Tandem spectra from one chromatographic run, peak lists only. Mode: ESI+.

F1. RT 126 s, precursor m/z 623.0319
<x>289.945 310.030 312.028 331.953 333.950 351.960 373.964 393.971 413.976 415.973 455.987 457.982 475.994 477.990 540.006 541.010 558.017 623.032</x>
<ab>11.7 15.0 17.0 14.8 8.2 11.8 7.6 28.3 21.8 13.0 23.1 8.4 26.0 39.3 83.6 10.5 29.8 100.0</ab>

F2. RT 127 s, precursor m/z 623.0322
<x>125.991 289.944 291.938 310.029 312.028 331.953 351.960 393.970 413.976 415.972 455.987 457.983 475.995 477.989 540.006 541.007 558.017 623.032</x>
<ab>9.3 10.1 8.4 11.4 17.7 15.6 11.9 27.5 18.2 14.1 23.0 8.2 23.6 37.4 80.7 8.8 30.3 100.0</ab>

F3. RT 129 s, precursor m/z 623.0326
<x>125.992 289.943 310.029 312.028 331.954 351.959 353.956 393.970 413.976 415.973 455.986 457.983 475.993 477.990 540.006 541.009 558.017 623.032</x>
<ab>7.2 6.8 10.6 15.9 13.5 13.2 6.5 32.4 15.6 14.1 22.3 7.5 23.6 33.1 80.0 9.0 26.7 100.0</ab>

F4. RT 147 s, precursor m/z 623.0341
<x>252.979 289.944 310.030 311.031 312.028 313.030 331.954 351.960 393.969 413.976 415.973 455.988 475.994 477.989 540.006 541.008 558.016 623.032</x>
<ab>12.2 12.7 53.9 12.2 98.2 10.6 20.0 13.7 36.4 22.4 22.2 31.3 31.0 48.6 94.3 10.8 36.5 100.0</ab>

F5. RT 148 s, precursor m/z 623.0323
<x>252.979 269.937 289.943 310.029 312.028 313.030 331.953 351.961 393.971 413.977 415.973 455.988 475.993 477.990 540.006 541.009 558.016 623.032</x>
<ab>10.9 11.7 9.8 53.7 94.0 12.7 19.8 14.0 31.1 20.6 21.1 24.8 29.9 43.0 83.1 9.5 40.3 100.0</ab>

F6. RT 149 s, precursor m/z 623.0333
<x>252.980 289.944 310.029 311.032 312.028 313.031 331.953 351.960 393.971 413.977 415.973 455.987 475.993 477.989 540.006 541.010 558.017 623.032</x>
<ab>12.2 11.6 54.2 14.8 100.0 10.8 17.2 14.0 32.2 25.7 18.7 27.3 28.5 42.8 83.0 11.1 33.0 93.8</ab>

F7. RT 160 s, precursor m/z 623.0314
<x>125.991 269.936 289.944 291.938 310.029 312.028 331.953 351.960 393.971 413.977 415.972 455.987 475.994 477.990 540.006 541.011 558.017 623.032</x>
<ab>9.4 8.6 10.6 8.7 22.9 37.0 18.1 13.2 27.7 24.6 18.1 23.8 28.6 41.4 90.8 9.0 31.3 100.0</ab>

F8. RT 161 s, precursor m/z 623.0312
<x>125.992 267.939 289.943 310.029 312.028 331.954 351.960 353.955 393.971 413.977 415.972 455.987 457.983 475.994 477.990 540.006 558.018 623.032</x>
<ab>10.0 7.7 13.1 18.1 31.4 18.3 12.6 8.0 29.9 21.3 14.4 29.2 8.2 29.0 38.3 81.7 28.0 100.0</ab>

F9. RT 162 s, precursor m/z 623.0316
<x>125.991 269.936 289.944 310.030 312.029 331.955 351.960 393.971 413.978 415.973 455.988 457.984 475.993 477.990 540.007 541.008 558.018 623.032</x>
<ab>7.4 6.4 11.8 18.5 26.8 16.5 11.0 28.4 18.1 16.6 21.5 6.7 28.5 35.0 76.5 8.7 30.9 100.0</ab>

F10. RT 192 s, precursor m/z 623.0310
<x>125.991 269.936 289.944 331.953 333.950 351.960 353.957 393.970 413.976 415.971 455.988 457.982 475.993 477.989 540.006 541.009 558.016 623.031</x>
<ab>8.9 9.7 11.5 18.2 7.1 12.7 7.6 31.1 21.0 14.4 26.8 9.3 29.0 42.0 80.3 9.6 34.7 100.0</ab>

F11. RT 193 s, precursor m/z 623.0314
<x>125.991 269.937 289.944 290.927 291.938 331.954 351.960 393.971 413.976 415.973 455.987 457.984 475.994 477.990 540.006 541.009 558.017 623.032</x>
<ab>8.6 8.5 10.3 8.1 7.1 15.8 13.8 26.2 17.1 14.7 20.7 9.8 22.5 38.5 74.6 7.7 30.4 100.0</ab>

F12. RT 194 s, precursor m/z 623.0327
<x>125.991 269.937 287.946 289.944 290.926 331.953 351.960 393.971 413.977 415.973 455.987 457.983 475.993 477.990 540.006 541.010 558.018 623.032</x>
<ab>9.2 8.3 8.4 12.5 8.0 21.2 14.7 32.5 23.2 20.9 27.8 8.1 31.1 39.0 90.1 8.9 31.9 100.0</ab>

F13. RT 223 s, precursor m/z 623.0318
<x>125.991 269.936 289.942 290.928 291.938 331.954 351.960 393.970 413.976 415.971 455.987 457.984 475.993 477.989 540.006 541.009 558.016 623.032</x>
<ab>7.9 12.2 12.5 8.8 9.0 21.4 18.4 39.2 27.7 18.8 35.1 9.9 36.8 50.0 98.3 15.4 41.9 100.0</ab>

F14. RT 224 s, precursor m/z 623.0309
<x>269.938 289.943 291.939 329.958 331.954 351.959 353.956 393.972 413.977 415.972 455.988 457.983 475.993 477.990 540.006 541.009 558.016 623.032</x>
<ab>7.0 11.8 9.0 7.4 21.8 11.5 7.0 29.0 23.5 19.9 26.8 7.7 31.7 45.3 85.2 9.6 36.0 100.0</ab>

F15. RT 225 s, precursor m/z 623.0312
<x>125.991 287.946 289.943 290.928 291.939 331.954 351.960 353.956 393.971 413.977 415.973 455.988 475.993 477.990 540.006 541.010 558.018 623.033</x>
<ab>10.2 7.4 11.9 7.7 8.5 23.4 13.4 7.7 38.4 22.1 19.1 26.2 27.1 45.1 100.0 10.3 31.9 97.0</ab>

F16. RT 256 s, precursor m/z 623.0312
<x>125.990 269.937 287.946 289.943 291.937 331.953 351.958 353.956 393.970 413.977 415.971 455.987 475.992 477.989 540.006 541.008 558.017 623.031</x>
<ab>8.2 7.8 7.2 10.9 8.0 14.3 13.8 7.0 26.4 13.5 17.8 25.9 31.4 40.8 75.2 8.4 28.4 100.0</ab>

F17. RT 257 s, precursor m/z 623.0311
<x>269.936 289.943 290.928 291.939 331.954 351.959 353.956 393.970 413.976 415.973 455.988 457.985 475.994 477.990 540.007 541.009 558.016 623.033</x>
<ab>7.2 10.6 7.0 7.1 17.7 13.3 6.8 32.2 20.0 19.1 24.5 8.0 25.9 33.8 76.4 10.0 28.5 100.0</ab>

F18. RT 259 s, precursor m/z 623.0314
<x>125.991 269.936 289.943 290.926 331.955 351.959 393.971 395.967 413.977 415.972 455.988 457.982 475.994 477.989 540.006 541.009 558.016 623.032</x>
<ab>11.3 10.0 12.0 9.2 18.9 13.4 34.8 8.0 22.8 19.9 25.9 11.7 31.4 46.6 88.0 13.7 34.7 100.0</ab>

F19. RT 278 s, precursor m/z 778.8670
<x>330.889 387.940 388.942 389.938 390.940 391.936</x>
<ab>8.1 41.1 6.4 100.0 12.1 37.5</ab>

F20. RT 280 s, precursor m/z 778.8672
<x>330.890 387.940 388.943 389.938 390.941 391.936</x>
<ab>8.0 37.2 6.1 100.0 12.5 38.7</ab>

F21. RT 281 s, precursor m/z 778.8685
<x>330.890 387.940 388.943 389.938 390.940 391.936 392.939</x>
<ab>8.9 42.1 5.9 100.0 13.1 39.8 4.5</ab>

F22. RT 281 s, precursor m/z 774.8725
<x>328.892 330.890 387.940 388.943 389.938 390.941 391.936</x>
<ab>9.1 8.0 96.6 10.3 100.0 8.8 17.8</ab>

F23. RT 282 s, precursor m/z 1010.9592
<x>330.890 387.941 388.943 389.938 390.941 391.936 392.938</x>
<ab>4.9 49.4 5.9 100.0 12.8 46.4 4.8</ab>

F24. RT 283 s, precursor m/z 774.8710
<x>328.892 330.889 387.940 388.943 389.938 390.941 391.936</x>
<ab>8.9 7.6 97.1 10.3 100.0 8.1 17.6</ab>

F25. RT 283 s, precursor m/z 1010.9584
<x>330.889 387.940 388.943 389.938 390.941 391.936 392.940</x>
<ab>6.1 48.9 6.0 100.0 14.2 45.6 6.2</ab>

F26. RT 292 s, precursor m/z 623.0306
<x>269.936 289.942 331.954 351.961 393.971 413.978 415.974 455.986 475.993 477.990 540.006 541.009 558.017 623.033</x>
<ab>9.0 11.7 21.5 14.4 36.7 18.4 18.2 22.7 36.3 38.5 94.9 10.7 31.8 100.0</ab>

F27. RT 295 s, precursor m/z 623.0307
<x>125.991 269.937 289.943 290.926 331.953 351.958 353.955 393.971 413.978 415.972 455.988 457.984 475.993 477.989 540.007 541.010 558.018 623.032</x>
<ab>11.5 8.8 13.2 7.5 15.0 18.1 9.3 32.7 20.7 14.9 22.2 8.5 30.3 42.7 80.2 9.2 32.3 100.0</ab>

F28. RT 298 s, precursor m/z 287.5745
<x>94.028 171.938 173.936 214.107 256.130 273.157</x>
<ab>100.0 28.5 24.7 6.9 5.7 11.8</ab>

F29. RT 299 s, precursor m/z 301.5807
<x>94.029 163.072 165.088 166.089 171.939 173.936 195.098 196.100 261.002 271.150</x>
<ab>8.1 4.4 80.5 4.1 5.3 4.7 100.0 4.5 7.2 15.8</ab>

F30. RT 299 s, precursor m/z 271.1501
<x>94.028 165.088 166.090 171.939 173.937 195.098 196.099</x>
<ab>11.2 100.0 8.2 5.1 6.3 63.2 5.8</ab>

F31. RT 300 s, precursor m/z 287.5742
<x>94.029 95.032 151.074 165.087 171.939 173.936 175.097 185.082 195.098 197.080 214.107 244.131 256.130 273.156</x>
<ab>100.0 5.7 4.6 5.2 25.8 26.9 7.5 4.7 5.7 4.9 6.3 5.0 5.4 13.0</ab>

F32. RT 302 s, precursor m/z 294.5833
<x>94.028 95.032 161.082 171.939 173.937 175.097 185.082 197.081 214.108 239.102 244.129 256.129 273.157</x>
<ab>100.0 4.6 4.2 15.0 17.7 7.8 5.5 10.8 11.1 6.6 7.1 12.5 12.1</ab>

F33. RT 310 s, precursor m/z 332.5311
<x>94.029 128.071 134.070 143.944 145.942 171.939 172.941 173.937 174.939 175.097 188.965 190.963 228.050 229.048 229.119 255.135 284.161 317.027</x>
<ab>4.2 4.2 11.7 8.1 10.0 98.7 6.3 100.0 4.6 6.2 6.2 6.0 7.5 6.4 7.1 6.6 5.2 4.3</ab>

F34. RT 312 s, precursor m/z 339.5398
<x>99.067 124.061 134.071 141.088 143.944 145.942 171.939 172.942 173.937 174.940 188.965 190.963 226.109 229.119 238.059 253.079 254.078 268.131</x>
<ab>5.5 4.9 6.4 9.0 9.3 9.2 100.0 5.4 85.4 4.9 8.3 7.9 8.6 13.9 4.9 6.5 5.6 5.5</ab>

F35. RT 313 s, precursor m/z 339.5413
<x>99.067 124.061 134.070 141.088 143.944 145.941 148.086 171.939 172.942 173.937 188.965 190.963 226.109 229.119 253.079 254.078 266.068 267.067</x>
<ab>7.6 5.3 8.8 8.6 8.3 8.3 4.9 100.0 5.5 92.2 6.6 6.6 5.2 14.0 8.6 7.6 5.7 4.9</ab>

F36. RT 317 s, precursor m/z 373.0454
<x>112.050 113.046 122.070 145.942 171.939 173.081 173.936 185.082 214.109 243.099</x>
<ab>100.0 10.3 5.1 4.9 52.5 5.1 51.6 6.6 4.8 8.3</ab>

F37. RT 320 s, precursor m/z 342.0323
<x>143.944 145.942 150.066 171.939 172.941 173.937 174.940 188.965 190.963 201.078 228.088 333.029</x>
<ab>9.5 11.1 5.6 100.0 6.2 95.8 5.0 6.2 5.5 4.3 5.1 4.7</ab>

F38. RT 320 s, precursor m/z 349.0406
<x>113.045 143.943 145.941 171.938 172.942 173.936 174.940 175.097 188.965 190.963 201.077 227.101 228.087 324.022 325.022 332.028 333.028 334.027</x>
<ab>6.2 7.1 7.5 100.0 6.0 95.7 6.3 5.0 10.3 8.4 5.8 7.1 7.4 6.7 4.8 5.0 11.8 5.6</ab>

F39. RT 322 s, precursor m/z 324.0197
<x>143.944 145.941 171.938 172.942 173.936 174.940 188.965 190.963 243.135 252.098 254.102 269.125 270.128</x>
<ab>8.7 9.3 100.0 5.5 88.9 4.8 7.3 6.5 15.2 4.4 5.2 50.2 7.6</ab>

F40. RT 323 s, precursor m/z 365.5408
<x>112.050 113.053 122.071 148.086 171.938 173.937 175.097 187.097 193.083 199.097 229.119 241.119</x>
<ab>100.0 4.6 4.7 4.8 29.7 27.6 4.5 4.6 6.0 7.8 13.9 12.5</ab>

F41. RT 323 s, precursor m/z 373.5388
<x>112.050 113.053 143.944 145.941 152.081 171.939 173.936 215.092 257.115 274.140 287.074 288.073 291.166 300.064 301.063</x>
<ab>100.0 4.5 4.5 5.1 4.2 56.5 57.6 9.8 7.4 4.1 8.7 9.8 5.0 4.6 5.6</ab>

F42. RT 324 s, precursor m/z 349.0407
<x>143.944 145.942 171.938 172.941 173.936 174.940 188.965 190.963 201.077 215.093 227.095 228.089 239.052 257.114 286.141 324.019 333.028</x>
<ab>7.5 6.8 100.0 5.2 98.4 5.0 6.8 6.7 4.0 4.7 7.8 4.0 4.2 6.2 7.4 7.0 5.7</ab>

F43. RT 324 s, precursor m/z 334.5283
<x>143.943 145.942 163.072 171.938 172.942 173.936 174.940 201.076 213.077 225.109 230.103 239.058</x>
<ab>9.6 10.1 8.3 100.0 5.5 97.8 5.8 12.2 4.7 4.5 9.1 4.2</ab>

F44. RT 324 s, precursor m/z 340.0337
<x>143.944 145.942 171.938 172.942 173.936 174.939 188.965 201.076 213.077 230.103 239.057 240.057</x>
<ab>8.5 7.3 100.0 5.5 87.9 4.8 4.3 18.0 6.5 14.8 4.9 4.5</ab>

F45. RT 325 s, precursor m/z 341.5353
<x>143.944 145.942 171.938 172.942 173.936 174.940 188.965 201.076 213.077 230.103 239.058 240.057</x>
<ab>8.6 8.6 100.0 5.2 94.8 5.1 4.3 21.1 7.6 16.4 5.8 5.0</ab>

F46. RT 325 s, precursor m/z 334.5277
<x>143.944 145.941 171.938 172.941 173.936 174.940 201.076 230.103</x>
<ab>8.3 9.6 100.0 5.5 96.9 5.3 10.9 7.9</ab>

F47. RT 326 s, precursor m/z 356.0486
<x>143.943 145.941 171.938 172.942 173.936 188.965 190.963 210.077 227.103 229.045 230.045 252.099 257.125 269.125 286.152 323.024 324.023 325.023</x>
<ab>7.2 6.7 100.0 5.6 93.7 12.5 11.1 5.6 12.1 6.1 5.6 6.1 6.9 9.7 5.4 7.2 15.7 8.9</ab>

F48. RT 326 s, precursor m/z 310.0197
<x>96.055 134.071 138.090 143.944 145.941 146.071 171.938 172.942 173.937 174.940 175.097 187.097 199.098 217.119 229.119 241.118 258.146</x>
<ab>5.0 4.1 17.8 10.3 10.1 5.8 100.0 6.2 97.4 6.1 6.0 6.8 6.6 4.5 15.0 6.5 5.6</ab>

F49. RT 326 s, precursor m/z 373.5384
<x>112.050 113.052 122.071 126.065 143.944 145.942 171.939 173.936 186.065 215.093 245.114 257.113 274.140 287.075 288.074 291.167 300.066 301.064</x>
<ab>100.0 4.2 4.9 18.8 6.5 5.8 64.5 68.8 4.0 8.7 4.8 7.1 4.2 12.5 10.5 4.1 4.1 4.9</ab>

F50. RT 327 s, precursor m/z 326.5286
<x>143.944 145.942 171.938 172.942 173.936 175.097 185.081 188.965 190.963 193.108 197.082 214.108 215.094 227.104 239.103 244.130 256.130 273.156</x>
<ab>10.6 10.4 100.0 5.7 96.6 6.8 5.6 8.6 8.4 5.1 6.2 9.6 5.4 6.8 5.2 6.6 9.8 10.1</ab>

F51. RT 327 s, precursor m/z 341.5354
<x>99.066 143.943 145.942 171.938 172.942 173.936 174.940 201.076 213.077 230.103 239.058 240.057</x>
<ab>4.2 9.3 9.1 99.9 6.0 100.0 5.1 23.0 8.3 17.5 5.9 5.3</ab>

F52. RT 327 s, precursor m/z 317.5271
<x>143.944 145.942 171.938 172.942 173.936 174.940 187.097 204.124 229.119 232.068 233.067 245.058 246.057 275.172 292.199</x>
<ab>9.7 10.0 100.0 5.6 94.0 5.0 6.8 4.8 10.0 7.5 7.2 4.9 4.1 5.6 11.4</ab>

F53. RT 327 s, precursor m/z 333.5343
<x>143.944 145.942 171.938 172.942 173.936 174.940 175.097 185.082 188.965 190.963 197.081 214.108 239.104 244.130 256.130 273.156</x>
<ab>9.5 9.0 100.0 5.0 88.1 4.8 5.9 4.5 7.8 7.6 7.4 10.8 6.3 6.1 10.7 9.5</ab>

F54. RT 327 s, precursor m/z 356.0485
<x>114.066 143.944 145.941 171.938 172.942 173.937 174.940 188.965 190.963 201.077 212.092 213.077 227.102 230.104 254.115 269.125 324.024 325.023</x>
<ab>4.6 7.5 7.9 100.0 5.8 89.9 5.3 13.5 10.7 4.5 4.6 4.1 7.1 5.6 4.3 5.2 8.6 5.9</ab>

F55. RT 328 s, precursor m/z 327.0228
<x>143.943 145.941 171.938 172.941 173.080 173.936 174.939 215.093 243.098 256.129 273.156 309.177</x>
<ab>10.6 10.3 100.0 5.2 4.2 95.8 5.4 4.3 5.7 4.0 4.3 6.7</ab>

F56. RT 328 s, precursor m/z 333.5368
<x>143.943 145.941 171.938 172.941 173.936 174.939 175.097 185.081 188.965 190.963 197.081 214.107 227.103 231.060 239.103 244.129 256.129 273.156</x>
<ab>9.3 8.8 100.0 5.4 91.9 4.5 7.0 5.2 9.1 8.4 8.4 13.1 4.4 4.1 8.1 7.6 12.4 10.9</ab>

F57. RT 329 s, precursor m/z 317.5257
<x>143.943 145.941 148.086 171.938 172.942 173.936 174.939 187.096 229.119 232.068 233.067 245.057 246.057 275.172 292.199</x>
<ab>9.9 9.1 4.3 100.0 6.3 90.8 5.1 5.1 6.7 7.1 6.5 4.6 4.9 4.1 7.0</ab>

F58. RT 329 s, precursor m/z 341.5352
<x>143.943 145.941 171.938 172.941 173.936 174.939 201.076 213.076 230.102</x>
<ab>9.1 9.0 100.0 5.9 96.6 4.9 13.2 5.1 10.1</ab>

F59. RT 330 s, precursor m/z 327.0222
<x>100.050 143.943 145.941 171.938 172.941 173.936 174.939 243.097 309.176</x>
<ab>6.8 11.2 11.1 100.0 5.5 96.3 5.5 4.6 10.9</ab>

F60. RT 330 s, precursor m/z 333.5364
<x>143.943 145.941 171.938 172.941 173.936 174.939 175.096 185.080 188.964 190.962 197.081 214.107 227.102 239.102 244.129 256.129 273.155</x>
<ab>9.3 8.3 100.0 5.6 88.4 4.5 5.4 4.1 8.1 7.5 6.6 10.1 4.0 6.0 5.7 10.0 8.2</ab>

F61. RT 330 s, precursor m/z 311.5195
<x>143.943 145.075 145.941 147.090 171.938 172.941 173.936 174.065 174.101 174.939 203.091 225.055 226.054 233.113 278.170 304.149</x>
<ab>10.7 4.9 11.2 6.4 100.0 5.7 96.5 7.7 5.3 5.3 8.6 6.0 5.7 6.4 9.9 11.6</ab>

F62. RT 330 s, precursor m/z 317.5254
<x>96.055 143.943 145.941 148.085 160.085 171.938 172.941 173.936 293.181</x>
<ab>4.5 10.8 10.2 6.9 10.7 100.0 5.7 87.0 5.3</ab>

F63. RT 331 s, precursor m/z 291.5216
<x>83.060 122.070 134.070 143.943 145.941 171.938 172.941 173.936 174.939 175.096 192.123 204.123 205.056 221.149 238.176 264.155</x>
<ab>10.5 10.3 7.7 12.4 11.6 100.0 4.8 91.5 5.1 6.3 8.0 6.4 4.9 6.9 5.0 7.1</ab>

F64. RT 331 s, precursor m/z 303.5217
<x>122.070 133.075 143.943 145.076 145.941 148.085 171.938 172.941 173.936 174.939 216.123 217.057 218.056 228.123 230.047 231.045 262.176 288.155</x>
<ab>11.6 4.9 11.6 4.7 11.4 4.4 100.0 6.1 97.2 5.5 13.6 17.2 16.3 7.5 5.3 5.0 14.5 18.0</ab>

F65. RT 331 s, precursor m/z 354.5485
<x>141.065 143.943 145.941 158.092 171.938 172.941 173.936 188.964 190.962 214.107 226.107 227.102 239.102 256.129 268.129</x>
<ab>4.4 7.4 6.7 4.5 100.0 5.4 82.3 10.3 9.4 6.4 6.1 5.0 7.3 8.7 4.5</ab>

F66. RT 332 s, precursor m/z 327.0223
<x>100.049 143.942 145.940 171.937 172.940 173.935 174.938 309.174</x>
<ab>7.3 11.4 11.5 100.0 6.0 96.4 5.6 12.3</ab>

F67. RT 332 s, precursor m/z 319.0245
<x>96.054 143.942 145.940 148.085 160.084 171.936 172.940 173.934 174.938 247.127 293.179 319.022</x>
<ab>6.7 10.6 11.4 8.1 10.7 100.0 5.6 96.6 5.3 4.0 7.5 4.5</ab>

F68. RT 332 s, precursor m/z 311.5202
<x>96.054 122.069 139.096 143.942 145.940 148.085 152.085 171.937 172.940 173.934 174.938 231.132 278.169 303.164 304.148</x>
<ab>4.6 14.2 4.4 11.6 12.1 8.4 5.0 100.0 5.2 97.0 5.3 4.0 5.1 6.9 5.9</ab>

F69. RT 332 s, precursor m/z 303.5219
<x>122.069 133.074 143.942 145.075 145.940 171.937 172.940 173.934 174.937 216.121 217.055 218.054 228.121 230.045 231.044 245.147 262.174 288.153</x>
<ab>11.8 5.3 10.7 5.3 11.5 100.0 5.1 92.3 5.3 12.7 16.4 16.9 8.0 4.6 4.2 4.3 14.4 17.5</ab>

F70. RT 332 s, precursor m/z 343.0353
<x>100.049 143.942 145.940 171.937 172.940 173.934 174.938 201.074 309.174 327.020 335.153</x>
<ab>4.2 8.3 8.8 97.3 5.5 100.0 6.1 5.0 5.8 5.2 7.5</ab>

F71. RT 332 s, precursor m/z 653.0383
<x>100.049 243.095 259.090 271.090 292.148 309.174 310.177 318.127 335.153 336.156 361.132 362.135 480.105 482.103 506.083 508.083 651.034 653.033</x>
<ab>5.3 4.3 7.8 5.4 8.9 62.5 9.8 12.5 96.5 14.1 28.6 4.2 20.2 17.9 4.3 5.1 47.8 100.0</ab>

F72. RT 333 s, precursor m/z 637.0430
<x>96.054 98.070 122.069 148.085 160.085 164.079 177.111 217.105 245.111 247.126 259.126 276.153 293.179 319.158 464.109 466.108 635.039 637.038</x>
<ab>13.0 5.4 6.9 26.6 13.2 10.9 22.8 7.4 5.0 15.4 12.6 14.7 23.1 10.0 11.3 11.9 48.7 100.0</ab>

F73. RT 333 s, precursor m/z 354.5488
<x>134.069 143.943 145.940 158.090 171.937 172.940 173.934 174.938 188.963 190.960 214.105 226.105 227.101 239.100 256.127 268.127 339.034</x>
<ab>4.6 8.0 6.2 4.3 100.0 5.3 88.0 4.1 10.6 9.1 6.6 4.5 4.2 9.0 6.8 4.7 4.9</ab>

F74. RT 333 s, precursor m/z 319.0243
<x>96.053 98.069 143.940 145.938 148.083 160.082 171.934 172.938 173.932 174.935 177.109 247.124 293.176</x>
<ab>7.9 4.4 12.3 12.9 9.6 11.0 100.0 6.0 97.0 5.6 4.0 4.3 7.7</ab>

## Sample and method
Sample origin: Agelas (sponge)
Study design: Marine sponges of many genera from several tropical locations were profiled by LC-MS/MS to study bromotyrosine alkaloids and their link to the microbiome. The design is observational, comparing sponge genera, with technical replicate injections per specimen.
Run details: method: C18 reversed phase, positive ESI, Bruker ImpactII Qq-TOF; extract: dichloromethane-methanol (1:1); material: frozen sponge tissue; setting: Solomon Islands
Data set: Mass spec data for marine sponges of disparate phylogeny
